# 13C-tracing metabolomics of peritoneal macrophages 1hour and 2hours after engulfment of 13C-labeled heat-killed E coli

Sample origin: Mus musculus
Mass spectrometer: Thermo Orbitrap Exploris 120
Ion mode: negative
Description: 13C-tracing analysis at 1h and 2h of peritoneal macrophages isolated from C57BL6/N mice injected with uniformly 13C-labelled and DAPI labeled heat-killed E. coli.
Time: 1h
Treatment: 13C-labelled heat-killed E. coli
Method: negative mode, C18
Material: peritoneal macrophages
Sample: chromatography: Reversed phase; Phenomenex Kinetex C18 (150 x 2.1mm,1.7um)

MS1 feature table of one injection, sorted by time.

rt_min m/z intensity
3.36 759.509 7.9e4
3.36 585.529 7.6e4
3.36 116.932 1.7e5
3.36 311.981 9.2e4
3.36 121.016 1.3e5
3.37 615.371 8.5e4
3.37 75.009 7.9e4
3.37 277.068 7.8e4
3.37 662.378 7.5e4
3.37 229.067 7.1e4
3.37 295.264 9.8e4
3.37 365.237 9.6e4
3.37 757.572 9.3e4
3.37 760.513 8.7e4
3.37 791.542 6.6e4
3.38 725.494 9.2e4
3.38 395.239 7.9e4
3.38 657.461 6.8e4
3.38 493.188 1.1e5
3.39 572.328 4.8e5
3.39 365.279 3.6e5
3.39 505.206 1.1e5
3.39 715.423 1.1e5
3.39 846.635 8.7e4
3.39 96.020 8.4e4
3.39 91.816 7.1e4
3.40 824.576 9.2e4
3.40 313.165 7.3e4
3.40 749.533 7.0e5
3.40 656.458 4.3e5
3.40 91.317 1.9e5
3.40 127.341 1.5e5
3.40 791.403 1.2e5
3.40 725.532 9.2e4
3.40 375.070 9.2e4
3.40 307.195 8.8e4
3.40 718.530 8.6e4
3.40 546.241 6.6e4
3.41 83.025 4.1e5
3.41 369.268 4.0e5
3.41 411.288 9.1e4
3.41 533.420 6.9e4
3.41 701.492 6.6e4
3.41 791.542 6.6e4
3.41 114.936 1.9e5
3.41 367.216 8.8e4
3.41 168.989 8.6e4
3.41 847.563 6.8e4
3.41 341.169 1.1e5
3.41 396.296 8.6e4
3.42 565.245 8.1e4
3.42 536.406 7.8e4
3.42 118.970 6.8e4
3.42 757.524 4.0e5
3.42 202.970 1.6e5
3.42 551.363 8.2e4
3.43 509.342 2.9e5
3.43 389.296 1.4e5
3.43 127.341 1.4e5
3.43 723.479 1.4e5
3.43 665.317 9.9e4
3.43 811.533 9.8e4
3.43 587.324 9.3e4
3.43 753.588 8.9e4
3.43 89.024 8.6e4
3.43 343.181 7.4e4
3.43 850.646 6.9e4
3.44 369.268 3.7e5
3.44 740.517 1.6e5
3.44 80.975 1.3e5
3.44 126.905 1.1e5
3.44 348.093 9.8e4
3.44 112.015 9.1e4
3.44 618.485 8.0e4
3.44 575.248 9.5e4
3.44 419.169 9.5e4
3.44 129.056 9.5e4
3.44 823.563 8.4e4
3.44 481.115 8.2e4
3.44 529.297 7.6e4
3.44 377.299 6.8e4
3.45 134.897 2.0e5
3.45 366.222 1.5e5
3.45 309.174 1.0e5
3.45 313.165 9.9e4
3.45 510.339 7.5e4
3.45 343.177 2.0e5
3.45 526.378 1.6e5
3.45 341.044 1.6e5
3.45 819.595 1.1e5
3.45 518.281 1.1e5
3.45 513.303 9.3e4
3.45 844.644 8.9e4
3.45 351.087 8.3e4
3.45 547.235 8.3e4
3.46 112.986 6.2e5
3.46 715.422 1.6e5
3.46 760.512 1.0e5
3.46 839.563 9.7e4
3.46 756.530 5.1e5
3.46 420.154 1.9e5
3.46 538.396 1.3e5
3.46 714.428 1.3e5
3.46 453.271 1.1e5
3.46 256.236 9.7e4
3.46 110.899 8.2e4
3.46 437.305 2.5e5
3.46 351.231 1.6e5
3.46 582.404 1.6e5
3.46 830.566 1.3e5
3.46 808.503 1.1e5
3.46 734.436 1.1e5
3.46 396.296 8.6e4
3.46 740.538 8.1e4
3.46 851.494 6.8e4
3.47 770.528 2.6e5
3.47 509.330 2.0e5
3.47 365.245 1.9e5
3.47 68.996 1.5e5
3.47 134.891 1.1e5
3.47 868.607 8.4e4
3.47 662.378 8.4e4
3.47 530.302 7.5e4
3.47 704.569 3.2e5
3.47 711.981 2.7e5
3.47 125.900 9.8e4
3.47 852.612 8.2e4
3.48 751.585 5.8e5
3.48 681.553 3.3e5
3.48 83.025 2.8e5
3.48 537.394 2.7e5
3.48 725.493 1.5e5
3.48 417.172 1.5e5
3.48 844.607 1.2e5
3.48 281.129 1.1e5
3.48 871.691 7.9e4
3.48 812.543 7.3e4
3.48 774.636 6.9e4
3.48 737.516 3.0e5
3.48 724.529 2.1e5
3.48 846.561 1.9e5
3.48 511.334 1.5e5
3.48 728.560 1.1e5
3.48 843.595 1.0e5
3.48 341.161 1.0e5
3.48 736.988 9.4e4
3.48 331.284 9.0e4
3.48 127.841 7.4e4
3.48 811.532 7.3e4
3.49 367.256 3.3e5
3.49 377.299 9.6e4
3.49 759.508 7.9e4
3.49 134.897 2.5e5
3.49 392.317 1.1e5
3.49 790.561 8.7e4
3.50 583.398 1.3e5
3.50 699.979 1.2e5
3.50 180.034 1.1e5
3.50 185.075 9.7e4
3.50 515.362 9.3e4
3.50 349.073 9.2e4
3.50 277.058 6.9e4
3.50 752.588 4.4e5
3.50 337.234 2.2e5
3.50 127.341 1.7e5
3.50 511.339 1.5e5
3.50 75.506 1.2e5
3.50 336.966 1.2e5
3.50 75.395 1.1e5
3.50 727.548 9.3e4
3.50 823.563 9.1e4
3.50 631.365 9.0e4
3.50 843.551 6.9e4
3.50 96.020 6.8e4
3.50 844.564 4.7e5
3.50 365.251 3.8e5
3.50 713.426 2.5e5
3.50 96.922 9.7e4
3.50 757.571 8.0e4
3.50 461.349 7.5e4
3.50 375.286 7.0e4
3.50 127.841 6.9e4
3.50 112.015 6.9e4
3.51 166.994 8.4e4
3.51 781.572 8.1e4
3.51 367.216 6.8e4
3.51 588.359 6.8e4
3.51 91.317 1.7e5
3.51 178.067 9.9e4
3.51 126.905 6.9e4
3.52 403.138 3.3e5
3.52 75.009 8.5e4
3.52 764.523 4.3e5
3.52 839.563 1.0e5
3.52 197.077 9.4e4
3.53 108.902 1.4e5
3.53 160.868 9.8e4
3.53 757.657 5.1e5
3.53 523.350 2.1e5
3.53 68.174 1.7e5
3.53 91.317 1.7e5
3.53 291.067 1.3e5
3.53 650.521 1.1e5
3.53 727.547 1.0e5
3.54 567.536 4.8e5
3.54 369.268 4.1e5
3.54 459.255 1.2e5
3.54 70.816 1.0e5
3.54 453.271 7.9e4
3.54 118.970 7.8e4
3.54 125.900 7.6e4
3.54 445.372 5.7e5
3.54 589.469 3.3e5
3.54 341.223 2.1e5
3.54 435.164 1.4e5
3.54 687.981 1.4e5
3.54 329.270 1.3e5
3.54 573.323 1.2e5
3.54 343.220 1.0e5
3.54 168.989 8.1e4
3.54 680.575 6.9e4
3.55 794.547 6.6e5
3.55 365.249 3.5e5
3.55 615.567 2.7e5
3.55 649.518 2.0e5
3.55 70.816 1.0e5
3.55 281.129 1.0e5
3.55 759.662 9.7e4
3.55 202.997 7.4e4
3.55 828.568 4.3e5
3.55 365.279 3.0e5
3.55 798.558 1.4e5
3.55 824.647 1.3e5
3.55 817.623 9.5e4
3.55 796.543 2.5e5
3.55 407.061 1.4e5
3.55 850.647 9.4e4
3.55 846.636 9.1e4
3.55 629.492 8.8e4
3.55 395.239 8.5e4
3.55 538.396 6.7e4
3.56 768.513 8.8e4
3.56 345.256 9.8e4
3.56 411.288 8.8e4
3.57 682.546 1.3e5
3.57 445.248 9.4e4
3.57 585.528 7.7e4
3.57 309.280 3.9e5
3.57 725.495 1.1e5
3.57 351.087 7.2e4
3.58 420.153 2.5e5
3.58 127.341 1.4e5
3.58 174.042 1.1e5
3.58 830.565 9.3e4
3.58 178.067 9.1e4
3.58 365.239 8.4e4
3.58 653.477 7.3e4
3.58 691.566 7.2e4
3.58 342.173 6.9e5
3.58 446.242 3.4e5
3.58 822.651 2.5e5
3.58 753.590 1.3e5
3.58 753.564 9.5e4
3.58 75.009 9.3e4
3.58 781.572 8.7e4
3.58 790.560 7.4e4
3.58 343.181 6.8e4
3.59 365.252 3.5e5
3.59 91.317 1.7e5
3.59 649.303 1.6e5
3.59 771.533 1.4e5
3.59 481.115 1.0e5
3.59 713.493 9.7e4
3.59 801.540 8.5e4
3.59 727.548 8.2e4
3.59 515.362 7.8e4
3.59 311.981 7.4e4
3.59 367.256 3.2e5
3.59 852.487 9.0e4
3.59 121.016 8.7e4
3.59 151.874 7.9e4
3.59 375.070 7.4e4
3.59 826.596 7.0e4
3.59 493.188 1.2e5
3.59 110.899 9.0e4
3.60 365.278 3.0e5
3.60 278.051 2.0e5
3.60 439.301 1.4e5
3.60 83.025 2.3e5
3.60 842.547 1.3e5
3.60 147.019 1.2e5
3.60 687.981 1.1e5
3.60 682.591 1.1e5
3.60 686.468 1.0e5
3.60 480.310 1.0e5
3.60 339.230 8.5e4
3.60 375.285 7.8e4
3.61 369.268 4.2e5
3.61 581.401 2.6e5
3.61 780.569 2.1e5
3.61 159.942 1.3e5
3.61 699.517 1.2e5
3.61 651.515 1.1e5
3.61 174.887 9.9e4
3.61 629.492 8.7e4
3.61 725.532 8.6e4
3.61 381.240 1.5e5
3.62 365.284 1.6e5
3.62 281.129 9.3e4
3.62 565.246 8.5e4
3.62 445.256 7.1e4
3.62 91.317 1.8e5
3.62 383.257 1.3e5
3.62 538.396 1.2e5
3.62 570.466 1.1e5
3.62 348.093 1.0e5
3.62 548.425 1.0e5
3.62 100.934 9.8e4
3.62 791.403 7.2e4
3.63 758.527 2.5e5
3.63 367.246 2.4e5
3.63 275.071 2.0e5
3.63 114.936 1.7e5
3.63 657.458 1.4e5
3.63 112.015 9.6e4
3.63 126.965 6.9e5
3.63 114.949 1.8e5
3.63 389.325 1.6e5
3.63 461.349 8.8e4
3.63 114.020 8.3e4
3.63 144.041 8.2e4
3.64 345.174 8.6e4
3.64 160.937 1.7e5
3.64 185.075 9.6e4
3.64 259.119 8.0e4
3.64 71.014 1.4e5
3.64 135.902 1.3e5
3.65 823.645 2.5e5
3.65 681.543 1.8e5
3.65 174.887 8.8e4
3.65 407.061 8.3e4
3.65 418.344 6.8e4
3.65 216.854 5.3e5
3.65 335.296 9.5e4
3.65 160.943 7.2e4
3.66 821.649 4.0e5
3.66 509.387 3.2e5
3.66 365.279 3.2e5
3.66 91.317 1.7e5
3.66 503.209 1.3e5
3.66 411.234 1.3e5
3.66 734.436 1.2e5
3.66 759.579 1.1e5
3.66 214.859 1.0e5
3.66 493.188 9.7e4
3.66 173.046 9.2e4
3.66 815.494 6.8e4
3.66 367.269 7.4e5
3.66 344.175 7.1e5
3.66 369.268 3.9e5
3.66 75.284 3.5e5
3.66 343.177 2.4e5
3.66 289.070 1.9e5
3.66 797.553 1.8e5
3.66 759.508 1.6e5
3.66 525.201 1.5e5
3.66 127.341 1.5e5
3.66 669.298 1.4e5
3.66 799.555 1.4e5
3.66 682.591 1.2e5
3.66 505.206 8.8e4
3.66 869.566 7.4e4
3.67 845.567 2.5e5
3.67 781.571 1.4e5
3.67 337.018 1.1e5
3.67 753.590 1.0e5
3.67 539.326 9.9e4
3.67 736.528 7.8e4
3.67 277.058 7.0e4
3.67 126.965 6.9e5
3.67 159.939 6.4e5
3.67 156.945 2.8e5
3.68 365.280 3.4e5
3.68 344.170 2.4e5
3.68 389.326 1.8e5
3.68 402.143 1.0e5
3.68 423.145 8.5e4
3.68 513.303 7.9e4
3.68 630.371 6.7e4
3.68 618.485 2.2e5
3.68 849.643 2.0e5
3.68 381.240 1.3e5
3.68 794.528 6.5e5
3.68 365.250 3.7e5
3.68 795.551 3.2e5
3.68 769.558 2.1e5
3.68 822.559 1.7e5
3.68 868.563 1.6e5
3.68 790.539 1.5e5
3.68 774.636 1.4e5
